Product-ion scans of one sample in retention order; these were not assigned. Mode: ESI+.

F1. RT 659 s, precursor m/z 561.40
ion at 561.39, 6420
ion at 561.36, 4221
ion at 559.54, 2844
ion at 559.39, 9999
ion at 558.44, 2844
ion at 544.85, 3210
ion at 528.81, 2568
ion at 525.82, 3393
ion at 522.34, 3393
ion at 518.81, 2934
ion at 518.76, 4035
ion at 517.79, 2844
ion at 516.73, 4035
ion at 506.91, 2844
ion at 468.88, 2477
ion at 466.87, 2844
ion at 444.87, 5136
ion at 434.84, 2661
ion at 428.89, 4953
ion at 422.89, 4587
ion at 398.87, 2934
ion at 384.97, 3393
ion at 381.84, 5136
ion at 376.90, 3669
ion at 362.93, 2477
ion at 346.84, 3303
ion at 343.87, 3210
ion at 331.89, 3945
ion at 330.90, 3120
ion at 325.86, 2934
ion at 263.19, 3762
ion at 240.91, 3579
ion at 222.91, 3303
ion at 217.11, 3210
ion at 158.97, 4035
ion at 121.09, 2661

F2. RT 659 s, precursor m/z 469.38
ion at 469.72, 3947
ion at 469.41, 3156
ion at 469.37, 2719
ion at 469.32, 4736
ion at 469.20, 2983
ion at 467.82, 2018
ion at 467.54, 2983
ion at 466.81, 5087
ion at 466.51, 4299
ion at 466.32, 3947
ion at 439.66, 3508
ion at 425.34, 2192
ion at 421.87, 2632
ion at 409.42, 1492
ion at 404.86, 2368
ion at 403.31, 3332
ion at 385.18, 2192
ion at 378.86, 3071
ion at 336.84, 1842
ion at 300.89, 3244
ion at 284.96, 3859
ion at 268.18, 4035
ion at 265.97, 9999
ion at 201.58, 3508
ion at 197.92, 4384
ion at 173.12, 2807
ion at 162.99, 1404
ion at 159.12, 3244
ion at 158.96, 3332
ion at 116.98, 3332

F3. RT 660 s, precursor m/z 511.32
ion at 511.40, 5817
ion at 511.32, 9999
ion at 511.22, 6727
ion at 509.31, 7089
ion at 508.36, 4908
ion at 487.81, 7089
ion at 472.78, 6182
ion at 469.33, 5637
ion at 462.79, 7273
ion at 447.34, 8002
ion at 446.88, 5456
ion at 444.81, 4362
ion at 420.87, 6001
ion at 420.82, 6363
ion at 418.86, 4362
ion at 414.26, 6911
ion at 400.84, 5272
ion at 382.84, 6182
ion at 378.95, 8908
ion at 368.87, 5456
ion at 356.07, 5091
ion at 352.84, 8547
ion at 322.87, 7818
ion at 312.88, 6001
ion at 311.12, 6727
ion at 310.98, 7818
ion at 308.19, 8179
ion at 264.89, 7818
ion at 261.12, 8908
ion at 250.59, 4727
ion at 245.89, 8179
ion at 242.94, 5091
ion at 227.94, 9815
ion at 226.96, 6547
ion at 223.91, 7089
ion at 184.89, 8547

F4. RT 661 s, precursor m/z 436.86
ion at 437.25, 2296
ion at 437.20, 2296
ion at 432.58, 1777
ion at 432.04, 370
ion at 429.45, 2519
ion at 423.36, 2593
ion at 421.92, 2519
ion at 398.20, 2593
ion at 393.94, 1555
ion at 374.60, 815
ion at 373.96, 2666
ion at 372.17, 2221
ion at 371.16, 9999
ion at 370.87, 3703
ion at 365.88, 666
ion at 324.87, 2519
ion at 322.86, 1629
ion at 278.91, 2741
ion at 265.96, 3332
ion at 262.89, 2964
ion at 254.78, 889
ion at 241.92, 4148
ion at 238.88, 1629
ion at 222.67, 3481
ion at 195.93, 2296
ion at 184.90, 4370
ion at 172.11, 2519
ion at 166.27, 1777
ion at 165.06, 3037
ion at 158.96, 2815

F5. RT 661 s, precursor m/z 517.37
ion at 517.37, 6459
ion at 517.09, 2707
ion at 515.36, 9999
ion at 514.42, 2568
ion at 472.96, 2361
ion at 451.92, 2291
ion at 448.86, 2500
ion at 447.92, 3750
ion at 423.83, 2568
ion at 422.86, 2153
ion at 420.35, 3403
ion at 419.23, 2430
ion at 406.83, 2014
ion at 405.84, 2430
ion at 385.23, 2084
ion at 382.83, 2291
ion at 378.91, 2221
ion at 366.17, 2846
ion at 364.83, 2430
ion at 362.89, 2568
ion at 360.85, 3193
ion at 346.28, 3125
ion at 311.94, 2221
ion at 311.01, 2153
ion at 306.16, 2778
ion at 298.34, 2014
ion at 243.94, 4096
ion at 242.85, 2846
ion at 227.95, 3125
ion at 226.95, 5068
ion at 222.92, 2361
ion at 217.00, 3056
ion at 184.89, 2084
ion at 158.96, 2014
ion at 130.67, 3056
ion at 99.03, 2778

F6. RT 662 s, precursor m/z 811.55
ion at 811.52, 6738
ion at 809.52, 9999
ion at 807.63, 4890
ion at 767.17, 3696
ion at 757.34, 3913
ion at 749.95, 3586
ion at 746.71, 3913
ion at 739.22, 6088
ion at 737.88, 4021
ion at 728.56, 4021
ion at 723.93, 3913
ion at 723.26, 4782
ion at 698.74, 6196
ion at 692.44, 4130
ion at 685.79, 4130
ion at 677.79, 3479
ion at 659.74, 4130
ion at 648.31, 4782
ion at 601.76, 4021
ion at 585.40, 4782
ion at 584.31, 3586
ion at 558.80, 4021
ion at 531.79, 5000
ion at 503.78, 4348
ion at 494.78, 4348
ion at 446.89, 4238
ion at 406.75, 4672
ion at 393.28, 5107
ion at 359.81, 3696
ion at 268.30, 4130
ion at 250.67, 3696
ion at 236.14, 4238
ion at 233.17, 5219
ion at 195.00, 3586
ion at 189.25, 4238
ion at 158.97, 4455

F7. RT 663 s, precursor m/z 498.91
ion at 498.93, 1666
ion at 497.37, 1666
ion at 497.34, 2043
ion at 496.83, 2634
ion at 496.33, 1774
ion at 462.11, 2419
ion at 459.81, 1774
ion at 457.36, 1559
ion at 455.31, 2419
ion at 455.13, 2634
ion at 438.85, 2849
ion at 437.85, 2849
ion at 436.91, 2527
ion at 430.92, 1774
ion at 392.84, 2365
ion at 390.86, 2043
ion at 363.19, 1720
ion at 362.96, 2151
ion at 362.93, 4194
ion at 360.14, 1505
ion at 357.89, 2097
ion at 324.87, 2903
ion at 323.71, 1720
ion at 322.88, 1559
ion at 319.15, 2580
ion at 301.16, 1451
ion at 299.83, 2580
ion at 268.95, 1936
ion at 265.96, 1612
ion at 264.92, 1451
ion at 250.88, 2312
ion at 226.95, 9999
ion at 161.02, 1882
ion at 160.84, 2151
ion at 158.96, 4087
ion at 158.65, 1505

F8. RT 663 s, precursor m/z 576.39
ion at 576.40, 3366
ion at 576.28, 3464
ion at 574.46, 3664
ion at 574.40, 8515
ion at 574.27, 5839
ion at 573.53, 4555
ion at 573.42, 9999
ion at 572.65, 3862
ion at 542.85, 3366
ion at 528.84, 3762
ion at 521.80, 3664
ion at 512.95, 4060
ion at 494.12, 4355
ion at 471.85, 3664
ion at 444.89, 5444
ion at 439.89, 4653
ion at 438.19, 4355
ion at 437.28, 5839
ion at 436.85, 4951
ion at 431.85, 3564
ion at 418.24, 4555
ion at 371.15, 3762
ion at 355.16, 3664
ion at 329.90, 4060
ion at 329.17, 5346
ion at 324.86, 3664
ion at 323.86, 4455
ion at 322.87, 4060
ion at 313.88, 5146
ion at 308.90, 4157
ion at 306.88, 4455
ion at 301.88, 3564
ion at 301.21, 4257
ion at 240.92, 4060
ion at 226.95, 5048
ion at 129.99, 4157

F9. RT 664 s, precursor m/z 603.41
ion at 603.45, 3571
ion at 603.41, 6938
ion at 601.74, 3979
ion at 601.47, 9999
ion at 600.27, 2959
ion at 581.38, 7040
ion at 567.26, 2654
ion at 556.89, 2959
ion at 545.48, 3061
ion at 543.82, 3164
ion at 522.41, 4489
ion at 500.34, 2754
ion at 491.83, 2654
ion at 483.36, 3674
ion at 473.29, 3469
ion at 471.24, 3774
ion at 470.78, 3264
ion at 467.83, 2654
ion at 467.22, 4284
ion at 454.03, 3469
ion at 439.09, 2654
ion at 422.87, 3469
ion at 406.83, 4284
ion at 401.95, 7348
ion at 400.84, 4284
ion at 397.87, 3164
ion at 360.86, 5610
ion at 359.89, 4592
ion at 343.15, 3469
ion at 333.94, 3366
ion at 302.86, 3164
ion at 294.96, 3469
ion at 265.97, 4082
ion at 226.96, 3264
ion at 189.05, 3164
ion at 158.97, 3877

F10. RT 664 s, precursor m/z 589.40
ion at 589.48, 7322
ion at 589.39, 9999
ion at 587.41, 8733
ion at 586.87, 5069
ion at 586.49, 5917
ion at 586.36, 5211
ion at 557.45, 6480
ion at 553.88, 5069
ion at 528.81, 4930
ion at 527.84, 6056
ion at 526.84, 6620
ion at 524.79, 5351
ion at 518.84, 4506
ion at 518.39, 4506
ion at 499.83, 6341
ion at 498.82, 6341
ion at 497.87, 5069
ion at 493.84, 4648
ion at 476.83, 6196
ion at 476.77, 4506
ion at 461.81, 6056
ion at 458.84, 4224
ion at 456.84, 4930
ion at 453.16, 7885
ion at 449.94, 5211
ion at 365.30, 4788
ion at 344.88, 4788
ion at 341.84, 5069
ion at 322.87, 4648
ion at 321.88, 6759
ion at 317.91, 6759
ion at 300.90, 5069
ion at 276.04, 4930
ion at 240.92, 4085
ion at 180.65, 4788
ion at 137.67, 4506

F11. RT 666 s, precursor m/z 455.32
ion at 455.37, 2912
ion at 455.33, 9999
ion at 455.32, 8266
ion at 455.18, 3542
ion at 453.35, 3149
ion at 450.85, 2441
ion at 434.87, 2519
ion at 428.92, 2597
ion at 428.83, 2597
ion at 414.28, 2993
ion at 413.27, 3227
ion at 409.88, 2597
ion at 407.85, 2756
ion at 397.17, 2597
ion at 388.83, 866
ion at 386.19, 3464
ion at 385.21, 3701
ion at 371.17, 2912
ion at 362.84, 3623
ion at 325.89, 3071
ion at 324.89, 2912
ion at 322.86, 2834
ion at 300.90, 2204
ion at 254.28, 1654
ion at 232.90, 2993
ion at 226.96, 1260
ion at 183.95, 1889
ion at 142.90, 787

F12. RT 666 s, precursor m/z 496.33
ion at 496.31, 1784
ion at 493.35, 1152
ion at 480.41, 1338
ion at 467.19, 1338
ion at 455.34, 1338
ion at 455.31, 1970
ion at 455.14, 1376
ion at 430.92, 1561
ion at 425.14, 1263
ion at 418.85, 1636
ion at 390.86, 1078
ion at 363.86, 1078
ion at 362.93, 1338
ion at 362.83, 1078
ion at 357.15, 1710
ion at 336.19, 1450
ion at 330.88, 1189
ion at 322.87, 1301
ion at 320.88, 1301
ion at 318.01, 1189
ion at 315.17, 2602
ion at 300.88, 1487
ion at 295.97, 1859
ion at 294.94, 1263
ion at 290.13, 1301
ion at 286.03, 1450
ion at 264.93, 1450
ion at 255.97, 1338
ion at 244.89, 1412
ion at 243.71, 1784
ion at 227.96, 2453
ion at 226.95, 9999
ion at 175.01, 1227
ion at 158.96, 1376
ion at 129.99, 1412
ion at 95.94, 1412

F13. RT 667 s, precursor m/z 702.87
ion at 702.77, 3181
ion at 702.65, 3274
ion at 700.98, 3000
ion at 699.57, 3274
ion at 699.48, 3364
ion at 672.98, 5727
ion at 638.72, 3454
ion at 614.90, 5000
ion at 610.82, 4726
ion at 608.82, 3545
ion at 587.81, 3728
ion at 585.81, 5000
ion at 580.79, 3181
ion at 504.76, 3818
ion at 458.19, 3364
ion at 431.93, 4545
ion at 430.91, 4272
ion at 390.90, 4819
ion at 373.18, 3999
ion at 362.93, 4272
ion at 303.19, 3454
ion at 284.86, 3545
ion at 283.94, 4272
ion at 265.96, 4819
ion at 247.55, 5727
ion at 244.97, 3908
ion at 232.07, 3000
ion at 226.95, 9999
ion at 198.95, 3364
ion at 160.81, 3091
ion at 158.96, 5727
ion at 136.93, 3364
ion at 135.00, 4636
ion at 128.95, 3364
ion at 123.12, 3181
ion at 122.06, 5000

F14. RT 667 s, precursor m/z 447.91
ion at 447.74, 2221
ion at 446.32, 1438
ion at 446.27, 5361
ion at 445.47, 1045
ion at 445.31, 3005
ion at 440.66, 2484
ion at 426.84, 1896
ion at 418.82, 2810
ion at 403.64, 654
ion at 382.30, 2157
ion at 381.32, 2744
ion at 335.82, 1830
ion at 334.90, 2418
ion at 311.14, 2614
ion at 300.89, 2614
ion at 295.94, 1830
ion at 274.40, 654
ion at 244.93, 3593
ion at 243.95, 3071
ion at 243.15, 1960
ion at 242.92, 2353
ion at 226.97, 9999
ion at 226.95, 6337
ion at 219.46, 1568
ion at 175.45, 392
ion at 164.91, 1111
ion at 142.94, 3203
ion at 142.07, 915
ion at 109.73, 2549
ion at 107.97, 3332

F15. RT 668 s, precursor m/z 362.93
ion at 361.23, 981
ion at 361.15, 2575
ion at 360.33, 1196
ion at 345.15, 1074
ion at 323.14, 1043
ion at 304.98, 859
ion at 300.89, 1012
ion at 289.85, 1227
ion at 284.87, 521
ion at 282.88, 2575
ion at 279.91, 1135
ion at 266.86, 981
ion at 259.12, 1257
ion at 228.95, 1257
ion at 227.96, 1074
ion at 227.39, 368
ion at 227.12, 337
ion at 226.95, 9999
ion at 192.02, 337
ion at 187.80, 1043
ion at 183.06, 1135
ion at 158.96, 5458
ion at 114.13, 1288
ion at 100.07, 920
ion at 99.54, 1595

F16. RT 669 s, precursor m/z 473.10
ion at 473.35, 3635
ion at 473.18, 3838
ion at 473.11, 6767
ion at 471.34, 9999
ion at 471.10, 6161
ion at 470.40, 3535
ion at 470.35, 3132
ion at 470.30, 2827
ion at 469.62, 3232
ion at 466.33, 5151
ion at 437.15, 3635
ion at 435.99, 3232
ion at 430.81, 2323
ion at 424.81, 3940
ion at 405.22, 2424
ion at 402.95, 6059
ion at 401.96, 3535
ion at 401.93, 7270
ion at 342.85, 4243
ion at 333.96, 3029
ion at 329.24, 3635
ion at 304.99, 3940
ion at 303.89, 3838
ion at 300.88, 3029
ion at 270.98, 6967
ion at 265.97, 5351
ion at 226.95, 4646
ion at 225.91, 3132
ion at 221.11, 2627
ion at 200.40, 3635
ion at 172.12, 3940
ion at 135.01, 3132
ion at 116.05, 4545
ion at 104.32, 5151

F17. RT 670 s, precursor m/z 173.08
ion at 173.09, 9999
ion at 171.10, 4284
ion at 171.01, 3142
ion at 158.10, 5429
ion at 156.08, 4094
ion at 146.08, 3808
ion at 136.02, 571

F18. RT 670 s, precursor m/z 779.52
ion at 779.51, 9999
ion at 777.57, 8271
ion at 731.83, 3845
ion at 731.71, 3462
ion at 725.22, 3462
ion at 724.94, 3557
ion at 718.70, 3654
ion at 710.72, 4614
ion at 686.77, 4711
ion at 684.82, 4326
ion at 684.77, 3654
ion at 669.73, 3364
ion at 653.78, 4231
ion at 651.37, 3462
ion at 645.70, 3750
ion at 632.25, 3557
ion at 620.75, 3942
ion at 596.80, 5576
ion at 576.23, 4711
ion at 574.93, 4135
ion at 572.83, 4326
ion at 567.74, 3750
ion at 553.74, 3364
ion at 507.16, 4326
ion at 489.79, 5000
ion at 482.80, 4904
ion at 394.77, 5576
ion at 362.86, 3364
ion at 357.15, 4038
ion at 353.70, 3845
ion at 329.25, 4326
ion at 312.88, 3845
ion at 294.94, 4326
ion at 274.14, 4038
ion at 188.96, 4807
ion at 158.96, 4231

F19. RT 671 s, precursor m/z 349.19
ion at 349.28, 1226
ion at 349.18, 9999
ion at 349.14, 1321
ion at 304.81, 1839
ion at 304.07, 1226
ion at 302.87, 1981
ion at 298.20, 566
ion at 287.19, 1792
ion at 282.07, 1132
ion at 249.14, 1933
ion at 237.47, 236
ion at 233.18, 2406
ion at 219.03, 613
ion at 216.91, 944
ion at 197.69, 1604
ion at 147.00, 472
ion at 143.10, 1037

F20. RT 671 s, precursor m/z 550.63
ion at 550.63, 9999
ion at 532.27, 1810
ion at 508.88, 1379
ion at 507.78, 1638
ion at 506.81, 1293
ion at 484.76, 690
ion at 480.11, 1422
ion at 465.22, 1810
ion at 462.84, 1767
ion at 456.84, 1164
ion at 447.25, 1723
ion at 445.27, 1422
ion at 439.76, 1207
ion at 434.89, 1293
ion at 434.84, 1638
ion at 424.48, 1723
ion at 424.11, 1767
ion at 409.24, 1207
ion at 393.30, 1422
ion at 386.24, 991
ion at 379.26, 1767
ion at 343.90, 1594
ion at 329.22, 1466
ion at 322.87, 948
ion at 303.17, 1120
ion at 300.87, 1120
ion at 299.81, 819
ion at 298.35, 2585
ion at 294.59, 1422
ion at 281.93, 1810
ion at 270.28, 1337
ion at 259.11, 1509
ion at 243.95, 1207
ion at 242.92, 2457
ion at 224.91, 2500

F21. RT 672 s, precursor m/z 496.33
ion at 496.44, 1651
ion at 496.33, 2634
ion at 496.26, 1608
ion at 494.57, 1473
ion at 494.37, 2990
ion at 494.22, 1651
ion at 494.04, 2098
ion at 458.34, 1562
ion at 457.13, 1651
ion at 447.94, 1562
ion at 430.91, 1517
ion at 428.13, 1473
ion at 425.14, 1786
ion at 405.83, 1741
ion at 390.86, 2142
ion at 385.28, 1830
ion at 363.92, 1473
ion at 362.93, 3437
ion at 357.16, 1830
ion at 344.84, 1384
ion at 327.92, 1517
ion at 320.86, 1830
ion at 301.89, 1608
ion at 294.94, 2009
ion at 281.91, 1741
ion at 265.95, 2365
ion at 255.03, 1830
ion at 235.05, 1741
ion at 230.90, 2322
ion at 230.38, 1428
ion at 226.95, 9999
ion at 203.92, 2053
ion at 199.24, 2232
ion at 158.96, 3169
ion at 145.40, 1608
ion at 132.47, 1339

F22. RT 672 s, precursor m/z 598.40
ion at 598.48, 2500
ion at 598.40, 9999
ion at 596.46, 3635
ion at 596.39, 5302
ion at 555.88, 2273
ion at 551.91, 2197
ion at 547.84, 2500
ion at 535.79, 2575
ion at 531.34, 3408
ion at 505.89, 2121
ion at 500.80, 3484
ion at 497.81, 3484
ion at 473.24, 2878
ion at 464.93, 2575
ion at 463.89, 2575
ion at 463.81, 2575
ion at 463.17, 2500
ion at 444.86, 2954
ion at 430.90, 2575
ion at 391.90, 2348
ion at 390.85, 2575
ion at 378.89, 2802
ion at 362.92, 2348
ion at 346.86, 2878
ion at 341.27, 3105
ion at 331.86, 2273
ion at 329.25, 3940
ion at 326.25, 3332
ion at 323.88, 2121
ion at 322.87, 2273
ion at 312.33, 2575
ion at 309.90, 2651
ion at 226.99, 2348
ion at 226.95, 3559
ion at 158.96, 4318
ion at 130.00, 3635

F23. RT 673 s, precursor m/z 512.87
ion at 513.27, 4235
ion at 512.82, 4587
ion at 511.33, 5649
ion at 511.26, 3293
ion at 511.07, 5410
ion at 510.85, 5527
ion at 510.43, 5766
ion at 510.34, 9999
ion at 487.88, 3059
ion at 471.11, 4707
ion at 467.62, 3999
ion at 451.81, 4470
ion at 450.87, 6943
ion at 450.82, 5649
ion at 445.92, 3881
ion at 407.14, 4941
ion at 385.17, 3881
ion at 379.12, 6469
ion at 378.90, 3059
ion at 357.15, 4470
ion at 352.84, 4824
ion at 343.83, 3647
ion at 330.88, 4824
ion at 308.92, 3293
ion at 300.89, 6352
ion at 292.51, 6586
ion at 280.91, 5410
ion at 243.94, 4941
ion at 242.93, 4353
ion at 226.95, 5527
ion at 207.72, 4824
ion at 176.93, 3293
ion at 172.68, 4707
ion at 158.97, 6469
ion at 145.96, 5292
ion at 129.99, 4118

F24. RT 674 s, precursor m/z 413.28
ion at 413.32, 6274
ion at 413.29, 9999
ion at 411.31, 4819
ion at 411.22, 4726
ion at 376.69, 3635
ion at 375.52, 1273
ion at 375.37, 2273
ion at 374.02, 2363
ion at 373.21, 3908
ion at 372.32, 1545
ion at 371.16, 5273
ion at 368.88, 3999
ion at 356.89, 3091
ion at 348.26, 2910
ion at 347.92, 3635
ion at 343.19, 2636
ion at 322.86, 3635
ion at 317.24, 4091
ion at 309.97, 4182
ion at 300.89, 2910
ion at 298.88, 3000
ion at 280.90, 3728
ion at 276.93, 7182
ion at 243.94, 3635
ion at 222.91, 2181
ion at 216.93, 3635
ion at 215.16, 3091
ion at 158.96, 4455

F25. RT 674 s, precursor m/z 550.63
ion at 550.63, 9999
ion at 550.49, 1387
ion at 548.85, 2475
ion at 548.60, 2030
ion at 548.40, 1387
ion at 548.25, 1485
ion at 547.40, 1980
ion at 540.23, 2228
ion at 525.97, 1782
ion at 507.82, 1633
ion at 503.45, 2278
ion at 485.08, 1387
ion at 462.84, 1633
ion at 448.58, 2178
ion at 444.89, 1633
ion at 440.91, 2278
ion at 434.91, 1931
ion at 429.86, 2228
ion at 414.20, 2278
ion at 376.83, 1931
ion at 371.15, 1782
ion at 327.89, 1633
ion at 322.87, 1881
ion at 308.90, 1782
ion at 302.89, 2178
ion at 298.35, 3117
ion at 277.09, 1633
ion at 265.97, 1683
ion at 265.07, 2030
ion at 243.94, 1931
ion at 226.95, 2030
ion at 223.23, 2079
ion at 215.10, 1931
ion at 199.10, 1881
ion at 192.08, 2673
ion at 140.96, 2475

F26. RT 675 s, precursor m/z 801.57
ion at 801.58, 9999
ion at 801.47, 1750
ion at 799.54, 1949
ion at 799.47, 2549
ion at 788.80, 2600
ion at 754.34, 2350
ion at 752.77, 2149
ion at 747.33, 1949
ion at 736.75, 2149
ion at 731.59, 2149
ion at 726.70, 1949
ion at 723.44, 1850
ion at 720.87, 1999
ion at 712.74, 1999
ion at 709.73, 2400
ion at 705.25, 1999
ion at 699.75, 1850
ion at 685.43, 1800
ion at 670.72, 1949
ion at 668.98, 1800
ion at 618.78, 2700
ion at 616.79, 4650
ion at 607.94, 2099
ion at 601.79, 2300
ion at 591.41, 1999
ion at 565.26, 1949
ion at 546.74, 1850
ion at 467.78, 1700
ion at 444.81, 2500
ion at 430.91, 2300
ion at 430.81, 2049
ion at 398.89, 1850
ion at 322.87, 2600
ion at 281.04, 1700
ion at 253.88, 1999
ion at 136.12, 2649

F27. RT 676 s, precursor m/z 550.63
ion at 550.63, 9999
ion at 550.37, 1904
ion at 548.87, 2490
ion at 548.84, 1538
ion at 548.39, 1099
ion at 548.33, 1684
ion at 506.13, 1282
ion at 505.85, 1501
ion at 459.74, 989
ion at 444.79, 1135
ion at 439.09, 1428
ion at 436.85, 952
ion at 429.30, 1135
ion at 425.23, 1684
ion at 413.27, 2124
ion at 412.91, 1062
ion at 411.81, 1611
ion at 408.92, 1282
ion at 385.18, 1245
ion at 383.15, 1611
ion at 381.29, 1135
ion at 375.37, 1025
ion at 366.90, 1318
ion at 354.86, 989
ion at 294.93, 1208
ion at 282.96, 1208
ion at 282.87, 1282
ion at 275.22, 1135
ion at 265.96, 1758
ion at 230.93, 1062
ion at 226.95, 1648
ion at 219.94, 1501
ion at 202.24, 1172
ion at 182.97, 952
ion at 144.94, 1135
ion at 128.95, 1648

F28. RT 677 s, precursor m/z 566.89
ion at 564.36, 5165
ion at 563.39, 3000
ion at 500.78, 2583
ion at 482.79, 2917
ion at 467.81, 3916
ion at 458.84, 3584
ion at 453.84, 2333
ion at 444.88, 2500
ion at 430.91, 5165
ion at 427.15, 2749
ion at 425.18, 2666
ion at 414.95, 2500
ion at 404.94, 3999
ion at 401.08, 3833
ion at 378.59, 2917
ion at 372.18, 3916
ion at 371.17, 2333
ion at 366.92, 4499
ion at 362.93, 6498
ion at 322.87, 2834
ion at 318.81, 2250
ion at 312.63, 2666
ion at 309.32, 2834
ion at 305.88, 3667
ion at 300.93, 2333
ion at 295.10, 2834
ion at 294.94, 6332
ion at 282.29, 2917
ion at 265.97, 4250
ion at 226.95, 9999
ion at 189.05, 2749
ion at 184.89, 4416
ion at 171.38, 4084
ion at 159.75, 3166
ion at 158.96, 7333
ion at 104.52, 3415

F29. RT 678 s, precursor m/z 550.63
ion at 550.63, 9999
ion at 550.50, 1968
ion at 550.34, 1913
ion at 548.84, 2076
ion at 548.51, 2186
ion at 548.37, 1803
ion at 547.38, 1913
ion at 547.34, 1968
ion at 502.89, 1639
ion at 484.74, 1968
ion at 482.10, 1529
ion at 460.81, 2240
ion at 434.91, 1858
ion at 417.51, 2240
ion at 411.15, 2405
ion at 401.93, 1529
ion at 400.85, 1476
ion at 373.16, 1913
ion at 330.84, 2021
ion at 323.88, 2622
ion at 301.88, 1639
ion at 298.34, 2021
ion at 287.18, 1748
ion at 267.50, 1421
ion at 265.24, 2842
ion at 242.80, 2732
ion at 240.92, 1968
ion at 226.95, 3059
ion at 209.07, 2514
ion at 193.08, 1858
ion at 171.06, 2568
ion at 149.83, 1803
ion at 122.72, 1584
ion at 119.52, 2788
ion at 104.13, 1913
ion at 95.56, 3169

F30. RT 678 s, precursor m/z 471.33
ion at 471.36, 4853
ion at 471.33, 9999
ion at 471.11, 1985
ion at 469.38, 4484
ion at 469.31, 3896
ion at 443.34, 1985
ion at 426.80, 2719
ion at 410.76, 1396
ion at 399.61, 3088
ion at 398.77, 2279
ion at 398.35, 1323
ion at 385.86, 1765
ion at 362.93, 3235
ion at 359.88, 2279
ion at 355.45, 3381
ion at 334.98, 1765
ion at 333.94, 1985
ion at 311.13, 2646
ion at 300.88, 2353
ion at 290.75, 1396
ion at 280.75, 2206
ion at 270.98, 2059
ion at 269.96, 3161
ion at 268.96, 3530
ion at 265.96, 7865
ion at 229.06, 1323
ion at 226.95, 1911
ion at 225.13, 2646
ion at 194.37, 1323
ion at 172.12, 5439
ion at 167.63, 441
ion at 136.28, 2206
ion at 135.00, 3530
ion at 129.99, 3676
ion at 107.97, 3088

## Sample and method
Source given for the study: Montastraea annularis
Acquired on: maXis
Study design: Microbial isolates associated with the coral Montastraea annularis were profiled by mass spectrometry for molecular networking. The runs include isolate extracts, a media blank and a solvent blank.
Method: maXis
Project: M annularis microbial community isolates
Tags: proteomics
